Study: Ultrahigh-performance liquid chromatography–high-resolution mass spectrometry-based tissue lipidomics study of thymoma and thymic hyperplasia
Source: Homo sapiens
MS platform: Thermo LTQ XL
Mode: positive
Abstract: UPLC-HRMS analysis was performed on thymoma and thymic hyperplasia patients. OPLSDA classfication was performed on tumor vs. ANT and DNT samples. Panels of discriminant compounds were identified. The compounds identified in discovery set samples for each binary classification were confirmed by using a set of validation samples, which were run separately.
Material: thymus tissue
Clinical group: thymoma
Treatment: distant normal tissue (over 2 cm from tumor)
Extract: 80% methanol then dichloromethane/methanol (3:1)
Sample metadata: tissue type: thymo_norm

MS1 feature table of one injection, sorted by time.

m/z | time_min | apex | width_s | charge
198.728 | 10.13 | 3.5e3 | 42 | -
712.232 | 10.15 | 1.8e4 | 14 | 1
744.516 | 10.15 | 3.7e3 | 12 | 1
834.595 | 10.15 | 3.0e3 | 13 | -
766.533 | 10.17 | 5.2e3 | 19 | 1
813.644 | 10.18 | 4.2e3 | 10 | -
813.655 | 10.20 | 3.2e3 | 12 | -
744.585 | 10.22 | 4.9e3 | 16 | 1
948.492 | 10.22 | 3.8e3 | 18 | 1
218.211 | 10.22 | 3.6e3 | 113 | -
745.618 | 10.24 | 1.7e4 | 17 | 1
196.839 | 10.24 | 6.0e3 | 19 | -
860.518 | 10.24 | 3.9e3 | 17 | -
198.722 | 10.28 | 3.8e3 | 12 | -
145.169 | 10.29 | 7.1e4 | 20 | -
838.628 | 10.29 | 1.4e4 | 26 | 1
156.149 | 10.29 | 3.8e3 | 29 | -
115.122 | 10.31 | 5.1e4 | 15 | -
118.086 | 10.33 | 7.5e4 | 10 | -
666.636 | 10.33 | 3.8e3 | 14 | 1
797.649 | 10.33 | 3.2e3 | 17 | -
824.612 | 10.37 | 4.8e3 | 15 | 1
835.613 | 10.37 | 3.2e3 | 49 | -
132.101 | 10.41 | 7.0e4 | 11 | -
776.603 | 10.41 | 5.5e3 | 19 | -
628.548 | 10.43 | 3.5e3 | 71 | 1
816.570 | 10.44 | 3.2e3 | 22 | -
802.628 | 10.44 | 3.1e3 | 14 | 1
796.602 | 10.46 | 5.1e3 | 15 | 1
746.569 | 10.46 | 4.8e3 | 6 | -
586.538 | 10.50 | 1.9e4 | 12 | 1
558.506 | 10.52 | 5.1e3 | 16 | 1
144.138 | 10.52 | 3.5e3 | 24 | -
723.596 | 10.52 | 3.2e3 | 23 | -
864.645 | 10.52 | 3.2e3 | 11 | 1
196.836 | 10.54 | 6.1e3 | 17 | -
778.571 | 10.54 | 3.5e3 | 20 | 1
662.570 | 10.56 | 4.7e4 | 15 | 1
111.091 | 10.61 | 4.8e4 | 39 | -
634.538 | 10.61 | 3.0e4 | 15 | 1
734.567 | 10.61 | 1.8e4 | 20 | 1
754.571 | 10.61 | 9.4e3 | 19 | 1
196.833 | 10.61 | 6.5e3 | 14 | -
596.627 | 10.61 | 3.4e3 | 22 | -
113.107 | 10.63 | 7.4e4 | 30 | -
796.619 | 10.63 | 4.7e4 | 18 | 1
550.626 | 10.63 | 6.1e3 | 42 | -
822.633 | 10.63 | 5.9e3 | 21 | 1
596.552 | 10.63 | 4.3e3 | 8 | -
119.089 | 10.63 | 3.8e3 | 10 | -
596.634 | 10.63 | 3.5e3 | 9 | -
166.086 | 10.63 | 3.2e3 | 44 | -
596.580 | 10.65 | 7.6e3 | 19 | -
660.554 | 10.69 | 6.0e4 | 13 | 1
810.596 | 10.69 | 4.4e3 | 23 | -
145.169 | 10.71 | 6.9e4 | 14 | -
502.290 | 10.71 | 8.0e3 | 16 | 1
185.164 | 10.71 | 5.6e3 | 78 | -
198.726 | 10.71 | 4.1e3 | 11 | -
584.523 | 10.72 | 7.2e4 | 14 | 1
688.585 | 10.72 | 5.9e4 | 18 | 1
772.619 | 10.72 | 3.1e4 | 21 | 1
480.305 | 10.72 | 5.4e3 | 19 | -
596.563 | 10.72 | 3.4e3 | 14 | -
589.478 | 10.74 | 3.9e3 | 18 | 1
172.152 | 10.74 | 3.4e3 | 17 | -
167.154 | 10.74 | 3.4e3 | 7 | -
794.567 | 10.76 | 4.3e4 | 15 | 1
714.601 | 10.76 | 2.1e4 | 13 | 1
686.569 | 10.80 | 1.9e4 | 14 | 1
524.537 | 10.80 | 4.6e3 | 16 | 1
597.613 | 10.84 | 3.2e3 | 10 | -
196.836 | 10.87 | 5.1e3 | 8 | -
114.110 | 10.87 | 3.9e3 | 12 | -
800.613 | 10.89 | 1.1e4 | 20 | 1
848.649 | 10.89 | 4.1e3 | 18 | 1
702.539 | 10.91 | 3.3e3 | 28 | 1
752.555 | 10.93 | 6.5e3 | 34 | -
196.833 | 10.95 | 5.3e3 | 11 | -
273.493 | 10.95 | 3.6e3 | 12 | -
550.554 | 11.02 | 5.8e4 | 14 | 1
115.122 | 11.02 | 5.6e4 | 56 | -
111.091 | 11.02 | 5.0e4 | 16 | -
595.611 | 11.02 | 1.6e4 | 14 | -
113.107 | 11.04 | 7.3e4 | 12 | -
732.550 | 11.06 | 6.1e3 | 20 | 1
125.070 | 11.06 | 4.6e3 | 51 | -
198.728 | 11.08 | 3.5e3 | 27 | -
196.835 | 11.10 | 5.4e3 | 10 | -
111.091 | 11.14 | 4.9e4 | 76 | 1
196.838 | 11.18 | 5.5e3 | 17 | -
798.634 | 11.20 | 4.2e3 | 23 | -
797.452 | 11.20 | 3.2e3 | 18 | -
631.467 | 11.21 | 7.4e3 | 17 | 1
478.290 | 11.23 | 7.9e3 | 16 | -
610.563 | 11.23 | 5.8e3 | 10 | 1
610.520 | 11.23 | 5.6e3 | 15 | 1
728.555 | 11.23 | 5.4e3 | 36 | -
760.583 | 11.25 | 4.9e4 | 17 | 1
663.474 | 11.25 | 7.7e3 | 17 | 1
